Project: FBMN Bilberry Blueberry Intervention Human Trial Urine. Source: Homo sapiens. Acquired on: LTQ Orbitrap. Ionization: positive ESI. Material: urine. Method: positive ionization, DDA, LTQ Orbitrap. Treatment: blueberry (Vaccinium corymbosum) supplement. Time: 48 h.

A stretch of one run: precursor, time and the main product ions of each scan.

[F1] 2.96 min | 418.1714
131.9151 (9), 196.9813 (9), 197.0569 (13), 197.1097 (10), 200.0425 (13), 270.3383 (9), 340.9377 (21), 340.9783 (21), 342.8581 (13), 400.1613 (100)

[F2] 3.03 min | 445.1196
120.0830 (11), 131.9458 (9), 197.0912 (11), 197.1437 (11), 200.0408 (16), 270.1854 (12), 340.9843 (33), 342.8798 (12), 352.8964 (14), 429.0883 (100)

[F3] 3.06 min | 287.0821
70.8994 (13), 70.9038 (8), 70.9163 (8), 70.9245 (13), 70.9293 (11), 70.9591 (10), 131.8665 (8), 177.0672 (100), 184.0423 (8), 200.0413 (9)

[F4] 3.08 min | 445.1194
120.0762 (13), 131.8379 (13), 196.9456 (14), 197.0294 (12), 200.0402 (12), 340.9637 (44), 341.0102 (12), 342.8844 (13), 352.8713 (13), 429.0882 (100)

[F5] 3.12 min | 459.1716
196.9425 (10), 197.0643 (9), 197.0930 (34), 197.1120 (11), 197.1939 (9), 200.0401 (11), 326.1345 (100), 340.9995 (38), 342.8719 (13), 441.1606 (9)

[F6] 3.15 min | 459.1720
131.9279 (13), 196.9816 (16), 197.0921 (49), 200.0405 (14), 270.1969 (13), 283.0746 (21), 326.1340 (100), 341.0037 (41), 409.2867 (13), 441.1585 (19)

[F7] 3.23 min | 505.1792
131.8394 (15), 131.8822 (15), 200.0410 (18), 211.1438 (45), 340.9428 (48), 342.1466 (15), 342.8779 (18), 352.8946 (20), 384.1588 (100), 466.6934 (26)

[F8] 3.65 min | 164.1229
70.9236 (6), 70.9370 (4), 70.9411 (4), 133.0839 (6), 134.0899 (14), 136.1056 (83), 137.1119 (100), 145.0837 (12), 146.0901 (16), 147.0966 (4)

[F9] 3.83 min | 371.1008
94.8808 (11), 120.0838 (12), 197.0419 (16), 197.2479 (10), 200.0400 (14), 270.1876 (13), 340.9974 (35), 342.8666 (15), 352.8948 (11), 355.0694 (100)

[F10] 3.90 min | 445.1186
120.0796 (14), 131.8836 (13), 197.0974 (14), 200.0396 (16), 270.1772 (16), 340.9790 (46), 342.8585 (14), 352.8853 (17), 409.2625 (15), 429.0881 (100)

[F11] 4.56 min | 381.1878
120.0958 (5), 200.0369 (5), 235.0819 (12), 254.1571 (9), 270.2140 (6), 317.1891 (100), 318.1552 (13), 340.9751 (14), 342.8799 (6), 352.9328 (6)

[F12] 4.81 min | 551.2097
287.0999 (100), 328.1511 (11), 340.9817 (9), 361.1402 (10), 415.1464 (10), 446.1916 (19), 489.1980 (13), 507.2082 (26), 533.1873 (28), 534.1721 (9)

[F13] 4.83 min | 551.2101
200.0403 (11), 287.0999 (100), 340.9536 (24), 352.8983 (10), 415.1450 (10), 446.1916 (18), 466.6837 (12), 489.1960 (14), 507.2072 (15), 533.1863 (24)

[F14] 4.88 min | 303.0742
70.9188 (4), 70.9273 (5), 70.9358 (4), 70.9553 (4), 130.0497 (7), 197.0714 (4), 215.0846 (20), 257.0951 (83), 261.0901 (69), 285.0902 (100)

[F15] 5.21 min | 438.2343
197.0021 (9), 197.0508 (7), 197.0798 (9), 197.1753 (8), 200.0401 (9), 263.1512 (9), 270.1710 (7), 340.9562 (24), 342.8564 (9), 394.2441 (100)

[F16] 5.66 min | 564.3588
197.0322 (10), 197.1072 (11), 200.0376 (13), 270.1404 (12), 340.9487 (29), 342.8706 (10), 352.8351 (11), 466.6849 (16), 474.8915 (10), 547.3311 (100)

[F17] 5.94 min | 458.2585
275.1998 (12), 283.2062 (22), 301.2164 (100), 319.2268 (23), 335.2036 (36), 340.9859 (20), 351.1993 (9), 353.2146 (26), 440.2465 (64), 441.2294 (16)

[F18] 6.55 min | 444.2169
151.0750 (16), 197.0364 (6), 200.0357 (6), 247.1327 (54), 251.1275 (12), 265.1432 (100), 270.1646 (6), 341.0153 (16), 342.8597 (6), 352.8662 (6)

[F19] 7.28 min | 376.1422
131.8526 (16), 197.0699 (17), 197.1501 (15), 200.0339 (16), 270.1969 (14), 341.0022 (41), 341.1074 (21), 342.8777 (13), 352.9174 (15), 359.1152 (100)

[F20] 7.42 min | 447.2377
120.0797 (16), 197.1560 (15), 200.0358 (16), 253.1948 (100), 270.1775 (15), 271.2058 (34), 341.0179 (42), 342.8643 (16), 352.8839 (14), 409.2606 (14)

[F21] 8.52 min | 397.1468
131.9114 (13), 196.9823 (15), 197.0212 (15), 197.1032 (13), 197.1463 (13), 200.0320 (17), 270.1831 (15), 325.1258 (100), 341.0025 (40), 342.8672 (13)

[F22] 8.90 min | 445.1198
131.9010 (13), 131.9194 (13), 197.1002 (13), 200.0331 (13), 270.1774 (14), 341.0248 (55), 342.8567 (13), 352.8854 (14), 409.2601 (13), 429.0880 (100)

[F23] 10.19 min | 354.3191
120.0728 (14), 197.1402 (14), 197.1677 (13), 197.1953 (15), 199.2133 (14), 200.0372 (17), 270.1636 (18), 313.2910 (39), 331.3019 (100), 341.0119 (34)

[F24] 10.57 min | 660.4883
197.0927 (16), 197.2192 (13), 200.0313 (16), 270.1470 (14), 341.0200 (39), 342.8620 (16), 409.2166 (12), 466.6727 (21), 571.5486 (27), 643.4628 (100)

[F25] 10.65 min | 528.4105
197.0875 (8), 197.1067 (11), 197.1787 (13), 197.2400 (9), 200.0300 (13), 325.9511 (8), 341.0250 (32), 342.8621 (10), 466.6723 (16), 511.3833 (100)

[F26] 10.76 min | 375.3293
120.0751 (19), 131.9760 (17), 197.0403 (13), 197.2394 (14), 200.0298 (15), 211.2049 (17), 270.1685 (18), 313.2368 (100), 341.0590 (47), 352.8722 (15)

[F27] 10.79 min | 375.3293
120.0779 (16), 197.0140 (15), 197.0943 (16), 197.2108 (17), 200.0328 (15), 211.2056 (28), 270.1752 (22), 313.2368 (100), 341.0457 (44), 352.8826 (14)

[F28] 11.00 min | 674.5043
200.0320 (7), 243.2323 (6), 287.2579 (6), 341.0144 (16), 466.6895 (7), 474.9088 (6), 503.3059 (8), 571.6962 (11), 657.4780 (100), 672.0342 (11)

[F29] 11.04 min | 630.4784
197.0376 (6), 200.0330 (6), 270.1626 (6), 287.2575 (6), 341.0343 (17), 342.8752 (5), 459.2801 (6), 466.6852 (8), 571.5899 (8), 613.4510 (100)

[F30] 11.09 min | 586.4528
197.1177 (9), 199.2133 (7), 200.0291 (10), 341.0396 (26), 342.8745 (9), 415.2561 (8), 466.6881 (12), 569.4258 (100), 571.8599 (11), 571.9972 (9)

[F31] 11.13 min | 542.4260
197.0173 (11), 197.1586 (11), 197.2037 (8), 197.2342 (11), 200.0312 (15), 325.8306 (8), 341.0652 (33), 466.6836 (17), 474.8953 (9), 525.3987 (100)

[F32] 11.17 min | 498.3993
131.9233 (12), 197.0571 (14), 197.1340 (11), 197.1795 (10), 200.0299 (14), 270.2012 (12), 341.0398 (40), 342.8680 (10), 466.6830 (16), 481.3727 (100)

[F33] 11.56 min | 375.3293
120.0915 (14), 131.8632 (15), 197.1648 (13), 200.0326 (20), 211.2051 (22), 270.2067 (20), 313.2376 (100), 341.0628 (48), 342.8629 (16), 352.9198 (15)
